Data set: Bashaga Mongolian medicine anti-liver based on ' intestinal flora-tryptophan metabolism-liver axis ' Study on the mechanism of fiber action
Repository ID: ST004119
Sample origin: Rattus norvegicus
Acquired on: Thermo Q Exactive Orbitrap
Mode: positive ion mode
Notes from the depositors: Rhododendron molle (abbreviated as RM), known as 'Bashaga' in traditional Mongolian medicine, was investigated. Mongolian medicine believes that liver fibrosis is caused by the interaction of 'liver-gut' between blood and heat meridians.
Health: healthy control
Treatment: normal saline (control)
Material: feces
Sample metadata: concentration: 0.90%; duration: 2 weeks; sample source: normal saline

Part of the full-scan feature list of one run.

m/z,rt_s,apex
275.1239,128,3.2e5
153.0603,128,3.2e5
224.1145,128,3.0e5
363.1402,128,3.0e5
245.1135,128,2.8e5
126.0918,128,2.6e5
204.9798,128,2.5e5
247.1294,128,2.5e5
119.0357,128,2.3e5
256.1294,128,2.3e5
150.0778,128,2.3e5
201.0874,128,2.2e5
325.1133,128,2.2e5
164.0708,128,2.2e5
317.0070,128,2.1e5
455.0487,128,2.1e5
153.1025,128,2.1e5
179.0454,128,2.1e5
181.0974,128,2.1e5
160.0607,128,2.1e5
214.1077,128,2.1e5
246.0978,128,2.0e5
104.0713,128,2.0e5
308.1457,128,1.9e5
306.1298,128,1.9e5
200.0920,128,1.9e5
128.0822,128,1.8e5
273.1083,128,1.8e5
248.1131,128,1.7e5
310.1500,128,1.6e5
184.0972,128,1.6e5
291.1189,128,1.6e5
272.1131,128,1.6e5
263.1241,128,1.5e5
178.0866,128,1.4e5
150.0917,128,1.3e5
125.0601,128,1.2e5
271.1290,128,1.2e5
202.1189,128,1.1e5
184.9648,130,2.1e6
